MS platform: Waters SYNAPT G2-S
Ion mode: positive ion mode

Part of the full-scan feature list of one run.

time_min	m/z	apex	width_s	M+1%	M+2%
1.05	157.013	1.5e3	16	-	-
1.05	227.103	1.2e3	20	-	-
1.05	197.006	1.2e3	16	-	-
1.05	210.112	7.3e2	15	-	-
1.05	238.093	6.0e2	33	-	-
1.11	143.034	1.7e3	20	-	-
1.11	227.139	1.6e3	16	-	-
1.11	172.096	1.6e3	25	-	-
1.11	230.081	1.2e3	15	-	-
1.11	229.098	9.7e2	15	-	-
1.11	124.991	7.0e2	20	-	-
1.11	152.057	4.8e2	24	-	-
1.11	144.081	3.8e2	20	-	-
1.18	221.065	2.4e3	20	-	-
1.18	198.075	2.2e3	16	-	-
1.18	327.079	2.1e3	15	-	-
1.18	199.108	2.1e3	16	-	-
1.18	169.097	1.9e3	16	-	-
1.18	353.084	1.8e3	20	26	-
1.18	119.017	1.7e3	21	-	-
1.18	270.109	1.7e3	16	-	-
1.18	213.123	1.6e3	28	-	-
1.18	208.063	1.1e3	16	-	-
1.18	229.032	1.1e3	40	-	-
1.18	354.128	1.0e3	20	-	-
1.18	249.054	9.8e2	16	-	-
1.18	113.964	8.5e2	28	-	-
1.18	308.085	8.3e2	15	-	-
1.18	332.112	8.3e2	15	-	-
1.18	254.080	6.1e2	31	-	-
1.18	168.030	5.8e2	28	-	-
1.18	170.058	5.1e2	15	-	-
1.18	122.059	4.0e2	24	-	-
1.18	324.059	3.4e2	20	-	-
1.24	136.931	2.4e3	56	-	-
1.24	156.064	2.1e3	28	-	-
1.24	142.097	2.0e3	16	-	-
1.24	267.134	1.7e3	24	-	-
1.24	230.102	1.6e3	16	-	-
1.24	157.073	1.6e3	13	-	-
1.24	199.082	1.4e3	20	-	-
1.24	184.097	1.2e3	28	-	-
1.24	244.155	1.1e3	16	-	-
1.24	167.080	6.3e2	33	-	-
1.24	193.930	6.2e2	24	-	-
1.24	313.083	6.1e2	20	-	-
1.24	167.034	4.9e2	40	-	-
1.24	413.265	4.7e2	40	-	-
1.32	175.048	2.3e3	13	-	-
1.32	199.022	1.9e3	24	-	-
1.32	185.042	1.3e3	24	-	-
1.32	151.040	9.1e2	24	-	-
1.32	169.049	6.7e2	24	-	-
1.32	242.102	6.1e2	16	-	-
1.32	173.044	4.7e2	16	-	-
1.32	169.134	4.4e2	24	-	-
1.32	215.971	3.5e2	28	-	-
1.38	185.092	2.3e3	16	-	-
1.38	143.082	2.2e3	16	-	-
1.38	108.044	2.1e3	16	-	-
1.38	189.043	1.1e3	28	-	-
1.38	235.050	1.1e3	20	-	-
1.38	267.003	7.8e2	20	-	-
1.38	143.002	6.0e2	16	-	-
1.38	115.966	4.4e2	33	-	-
1.38	218.929	3.0e2	20	-	-
1.46	438.106	1.6e3	15	-	-
1.46	167.032	1.0e3	28	-	-
1.46	209.040	8.3e2	12	-	-
1.46	183.082	6.3e2	40	-	-
1.46	126.971	4.1e2	36	-	-
1.46	141.958	3.6e2	36	-	-
1.46	232.084	3.0e2	20	-	-
1.51	279.094	1.6e3	138	-	-
1.51	190.144	1.3e3	16	-	-
1.51	217.119	1.1e3	43	-	-
1.51	255.073	1.1e3	20	-	-
1.51	365.046	8.3e2	20	-	-
1.51	255.097	8.2e2	16	-	-
1.51	242.012	7.3e2	16	-	-
1.51	359.038	7.2e2	20	-	-
1.51	136.050	4.8e2	20	-	-
1.51	159.957	4.5e2	28	-	-
1.51	151.923	3.8e2	20	-	-
1.57	143.034	2.1e3	20	-	-
1.57	215.103	1.4e3	15	-	-
1.57	341.048	1.4e3	20	-	-
1.57	113.964	1.1e3	28	-	-
1.57	243.073	7.2e2	24	-	-
1.71	165.066	2.1e3	13	-	-
1.79	269.161	2.3e3	21	-	-
1.79	253.068	2.2e3	29	-	-
1.79	200.128	2.1e3	17	-	-
1.85	170.081	2.4e3	13	-	-
1.85	185.080	2.3e3	32	-	-
1.85	124.076	2.0e3	25	-	-
1.85	126.055	1.9e3	13	-	-
1.85	198.076	1.9e3	17	-	-
1.85	237.123	1.8e3	41	-	-
1.85	215.139	1.8e3	33	-	-
1.85	125.071	1.8e3	44	-	-
1.85	140.070	1.6e3	29	-	-
1.85	234.076	1.5e3	44	-	-
1.85	205.048	1.5e3	17	-	-
1.85	183.064	1.4e3	24	-	-
1.85	417.135	1.4e3	20	-	-
1.85	177.091	1.3e3	57	-	-
1.85	301.117	1.3e3	32	-	-
1.85	100.076	1.2e3	24	-	-
1.93	125.060	2.3e3	24	-	-
1.93	299.109	2.2e3	20	-	-
1.93	222.112	2.1e3	20	-	-
1.93	191.069	2.0e3	24	-	-
1.93	273.091	1.3e3	32	-	-
1.93	359.094	1.1e3	32	-	-
1.99	119.049	2.2e3	42	-	-
1.99	187.108	2.0e3	53	-	-
1.99	122.027	2.0e3	29	-	-
1.99	209.080	1.8e3	36	-	-
1.99	293.113	1.5e3	37	-	-
1.99	178.086	1.3e3	37	-	-
2.05	215.089	2.4e3	25	-	-
2.05	225.123	2.3e3	37	-	-
2.05	151.112	2.3e3	29	-	-
2.05	197.079	2.1e3	29	-	-
2.05	151.076	2.1e3	37	-	-
2.05	123.081	2.0e3	25	-	-
2.05	205.122	2.0e3	29	-	-
2.05	109.065	1.8e3	37	-	-
2.05	286.072	1.7e3	37	-	-
2.05	131.086	1.7e3	91	-	-
2.05	206.082	1.3e3	25	-	-
2.05	130.087	1.2e3	29	-	-
2.13	179.070	2.0e3	41	-	-
2.13	252.085	1.9e3	24	-	-
2.13	181.086	1.9e3	37	-	-
2.13	357.115	1.8e3	49	-	-
2.13	193.086	1.1e3	61	-	-
2.19	343.136	2.2e3	41	-	-
2.19	313.125	2.1e3	34	-	-
2.19	223.133	1.9e3	50	-	-
2.19	467.187	1.9e3	37	-	-
2.19	290.195	1.8e3	24	-	-
2.19	233.118	1.7e3	29	-	-
2.19	157.103	1.6e3	24	-	-
2.19	441.135	1.2e3	36	-	-
2.19	337.138	1.1e3	25	-	-
2.19	159.080	8.6e2	57	-	-
2.27	331.136	8.9e2	33	-	-
2.33	209.154	1.3e3	45	-	-
2.41	189.128	2.1e3	34	-	-
2.41	161.133	1.2e3	62	-	-
2.47	189.090	2.5e3	41	-	-
2.47	184.097	1.2e3	37	-	-
2.47	171.117	1.1e3	57	-	-
2.53	163.112	2.2e3	45	-	-
2.53	345.152	2.2e3	12	-	-
2.53	187.149	1.8e3	20	-	-
2.53	296.150	1.7e3	29	-	-
2.53	109.102	1.4e3	66	-	-
2.53	492.183	1.2e3	20	-	-
2.53	217.123	1.1e3	79	-	-
2.61	195.100	7.6e2	53	-	-
2.67	137.096	2.3e3	49	-	-
2.67	399.164	2.0e3	20	-	-
2.67	421.147	1.7e3	60	-	-
2.67	175.112	1.5e3	25	-	-
2.67	297.144	1.4e3	29	-	-
2.75	182.081	2.4e3	17	-	-
2.75	141.018	2.0e3	25	-	-
2.81	388.231	1.5e3	24	-	-
2.89	480.185	1.4e3	20	-	-
2.89	123.117	1.4e3	57	-	-
2.89	445.169	1.2e3	28	-	-
2.89	237.149	9.7e2	97	-	-
2.89	297.131	9.1e2	32	-	-
2.89	453.171	7.0e2	28	-	-
2.94	175.148	2.3e3	20	-	-
2.94	295.151	2.3e3	17	-	-
2.94	413.266	2.2e3	53	-	-
2.94	249.109	2.1e3	65	-	-
2.94	295.187	2.0e3	15	-	-
2.94	194.120	1.8e3	20	-	-
2.94	191.143	1.4e3	57	-	-
2.94	219.174	1.3e3	33	-	-
2.94	337.161	8.9e2	40	-	-
2.94	325.162	7.3e2	37	-	-
3.00	140.068	2.4e3	20	-	-
3.00	151.112	2.3e3	33	-	-
3.00	311.183	2.2e3	15	-	-
3.00	163.039	1.9e3	20	-	-
3.00	323.146	1.6e3	28	-	-
3.00	125.096	1.1e3	17	-	-
3.00	235.133	9.3e2	68	-	-
3.00	141.959	8.2e2	194	-	-
3.00	306.136	8.1e2	28	-	-
3.00	405.117	7.8e2	32	-	-
3.00	203.179	7.5e2	44	-	-
3.00	187.127	5.1e2	141	-	-
3.08	304.155	2.1e3	33	-	-
3.08	469.168	1.7e3	28	-	-
3.08	467.155	8.7e2	40	-	-
3.08	196.096	5.5e2	48	-	-
3.14	465.171	1.4e3	53	-	-
3.14	134.061	1.4e3	17	-	-
3.14	268.126	1.1e3	24	-	-
3.14	131.951	5.8e2	132	-	-
3.22	205.122	2.4e3	17	-	-
3.22	183.117	2.0e3	23	-	-
3.22	143.085	1.7e3	23	-	-
3.22	283.153	1.6e3	35	-	-
3.22	288.126	1.5e3	28	-	-
3.22	173.096	1.3e3	28	-	-
3.22	267.158	1.2e3	53	-	-
3.22	185.132	1.2e3	20	-	-
3.22	203.143	1.1e3	21	-	-
3.22	199.113	1.1e3	25	-	-
3.22	141.070	1.0e3	37	-	-
3.22	252.124	7.9e2	40	-	-
3.22	303.074	4.8e2	37	-	-
3.28	253.105	2.2e3	17	-	-
3.28	241.141	2.1e3	17	-	-
3.28	473.198	1.9e3	33	-	-
3.28	146.060	1.4e3	23	-	-
3.28	279.121	6.1e2	69	-	-
3.28	275.162	5.1e2	40	-	-
3.28	149.024	4.9e2	45	-	-
3.28	296.157	3.5e2	23	-	-
3.36	229.141	2.3e3	23	-	-
3.36	261.147	7.8e2	32	-	-
3.36	181.105	6.1e2	61	-	-
3.36	210.118	6.0e2	44	-	-
3.42	175.148	2.3e3	16	-	-
3.42	239.125	2.3e3	32	-	-
3.42	287.146	1.8e3	41	-	-
3.42	269.137	1.5e3	16	-	-
3.42	447.196	1.1e3	33	-	-
3.47	136.076	2.1e3	15	-	-
3.47	455.224	1.7e3	48	-	-
3.47	450.177	1.4e3	36	-	-
3.47	469.182	9.8e2	23	-	-
3.47	125.096	6.8e2	25	-	-
3.55	225.044	2.3e3	15	-	-
3.55	129.067	1.8e3	16	-	-
3.55	195.137	1.6e3	16	-	-
3.55	309.167	1.1e3	60	-	-
3.55	231.060	1.0e3	36	-	-
3.55	313.164	1.0e3	28	-	-
3.55	277.143	9.5e2	40	-	-
3.55	285.131	6.6e2	25	-	-
3.55	411.234	5.2e2	33	-	-
3.55	453.176	5.0e2	28	-	-
3.61	149.060	1.6e3	21	-	-
3.61	394.196	1.5e3	28	-	-
3.61	168.101	1.1e3	23	-	-
3.61	309.133	8.2e2	40	-	-
3.61	116.976	4.3e2	56	-	-
3.61	318.137	2.5e2	40	-	-
3.69	231.101	2.4e3	20	-	-
3.69	203.107	2.3e3	16	-	-
3.69	221.117	1.8e3	20	-	-
3.69	153.055	1.7e3	16	-	-
3.69	307.152	1.5e3	28	-	-
3.69	165.128	1.1e3	33	-	-
3.69	211.061	9.3e2	20	-	-
3.75	237.185	1.5e3	21	-	-
3.75	471.216	1.5e3	23	-	-
3.75	253.142	1.3e3	102	-	-
3.75	245.165	1.0e3	35	-	-
3.75	298.050	9.7e2	23	-	-
3.75	221.154	8.5e2	65	-	-
3.75	273.115	7.2e2	20	-	-
3.75	413.212	5.9e2	28	-	-
3.75	414.269	5.7e2	108	-	-
3.83	343.139	2.5e3	23	-	-
3.83	189.091	2.0e3	33	-	-
3.83	497.125	1.9e3	20	-	-
3.83	485.159	1.3e3	12	-	-
3.83	236.939	8.9e2	161	-	-
3.83	287.099	8.7e2	96	-	-
3.83	208.944	8.3e2	48	-	-
3.83	214.986	5.7e2	25	-	-
3.83	250.900	4.2e2	40	-	-
3.83	245.078	4.2e2	32	-	-
3.89	190.933	2.0e3	53	-	-
3.89	397.145	2.0e3	20	-	-
3.89	423.126	1.8e3	28	-	-
3.89	405.114	1.6e3	28	-	-
3.89	268.910	1.1e3	85	-	-
3.89	218.928	7.5e2	72	-	-
3.89	335.147	6.5e2	28	-	-
3.89	467.189	5.7e2	43	-	-
3.89	245.894	5.7e2	36	-	-
3.89	102.013	4.6e2	53	-	-
3.89	209.928	3.9e2	40	-	-
3.94	191.143	1.9e3	40	-	-
3.94	281.100	8.2e2	36	-	-
3.94	139.112	8.2e2	40	-	-
3.94	306.135	7.3e2	12	-	-
3.94	109.065	6.5e2	76	-	-
4.02	289.103	8.3e2	20	-	-
4.02	245.118	8.3e2	43	-	-
4.02	223.907	4.1e2	28	-	-
4.08	233.077	2.3e3	25	-	-
4.08	161.060	2.0e3	16	-	-
4.08	358.221	1.8e3	12	-	-
4.08	139.007	1.7e3	13	-	-
4.08	523.251	1.1e3	36	-	-
4.08	318.170	7.8e2	33	-	-
4.16	201.164	2.0e3	32	-	-
4.16	199.148	1.3e3	16	-	-
4.16	457.203	1.3e3	23	-	-
4.16	234.083	1.1e3	16	-	-
4.16	189.164	8.1e2	69	-	-
4.16	364.059	8.1e2	36	-	-
4.16	182.058	4.8e2	124	-	-
4.16	563.244	4.3e2	16	-	-
4.16	207.111	3.9e2	16	-	-
4.22	409.146	2.4e3	40	-	-
4.22	397.146	2.2e3	25	-	-
4.22	215.127	1.2e3	28	-	-
4.30	168.102	2.1e3	40	-	-
4.30	411.158	5.0e2	43	-	-
4.30	429.116	2.1e2	40	-	-
4.35	202.067	2.1e3	28	-	-
4.35	460.111	2.1e3	33	-	-
4.35	263.067	2.1e3	25	-	-
4.35	189.128	2.0e3	17	-	-
4.35	131.086	1.9e3	17	-	-
4.35	187.112	1.8e3	36	-	-
4.35	109.101	1.8e3	17	-	-
4.35	161.097	1.8e3	17	-	-
4.35	235.097	1.7e3	33	-	-
4.35	207.138	1.5e3	33	-	-
4.35	159.081	1.5e3	20	-	-
4.35	157.101	1.4e3	17	-	-
4.35	263.128	1.4e3	17	-	-
4.35	145.064	1.3e3	17	-	-
4.35	171.117	1.3e3	25	-	-
4.35	173.096	1.2e3	51	-	-
4.35	175.112	1.2e3	36	-	-
4.35	293.172	1.2e3	15	-	-
4.35	281.138	1.1e3	25	-	-
4.35	217.122	1.1e3	33	-	-
4.35	203.143	9.7e2	23	-	-
4.35	185.132	9.6e2	20	-	-
4.35	115.055	9.0e2	20	-	-
4.35	199.112	9.0e2	15	-	-
4.35	339.177	6.2e2	56	-	-
4.35	229.156	4.5e2	48	-	-
4.41	469.204	2.2e3	23	-	-
4.41	446.145	1.9e3	12	-	-
4.41	163.075	1.8e3	23	-	-
4.41	301.162	1.6e3	25	-	-
4.41	165.089	1.4e3	15	-	-
4.41	151.076	4.1e2	28	-	-
4.49	407.130	1.4e3	40	-	-
4.49	233.152	1.3e3	20	-	-
4.49	126.972	1.2e3	198	-	-
4.49	211.133	1.1e3	16	-	-
4.49	353.160	5.9e2	48	-	-
4.49	191.941	5.8e2	177	-	-
4.49	110.009	2.6e2	45	-	-
4.55	354.227	2.2e3	28	-	-
4.55	407.107	1.4e3	71	-	-
4.55	297.167	1.2e3	28	-	-
4.55	235.133	1.2e3	28	-	-
4.55	158.962	1.0e3	92	-	-
4.55	454.211	8.9e2	16	-	-
4.55	148.112	8.0e2	23	-	-
4.55	221.117	7.0e2	32	-	-
4.55	193.132	6.1e2	56	-	-
4.55	467.189	4.7e2	40	-	-
4.55	223.907	4.3e2	64	-	-
4.55	309.937	2.7e2	64	-	-
4.63	219.138	2.0e3	16	-	-
4.63	333.130	1.8e3	25	-	-
4.63	201.128	1.6e3	23	-	-
4.63	191.143	1.5e3	20	-	-
4.63	163.112	1.4e3	16	-	-
4.63	110.975	4.3e2	41	-	-
4.69	479.116	2.3e3	31	-	-
4.69	229.142	1.8e3	25	-	-
4.69	125.987	1.3e3	116	-	-
4.69	279.123	8.6e2	25	-	-
4.69	114.972	5.5e2	161	-	-
4.77	151.923	9.1e2	137	-	-
4.77	377.195	8.7e2	31	-	-
4.77	209.939	7.2e2	117	-	-
4.77	194.116	4.6e2	31	-	-
4.77	307.153	4.5e2	40	-	-
4.77	309.081	3.6e2	48	-	-
4.82	413.141	1.0e3	36	-	-
4.82	171.149	7.8e2	109	-	-
4.82	486.232	4.7e2	48	-	-
4.82	201.888	2.5e2	20	-	-
4.88	165.092	1.6e3	15	-	-
4.88	144.992	9.0e2	109	-	-
4.88	411.195	7.7e2	36	-	-
4.88	181.073	7.1e2	101	-	-
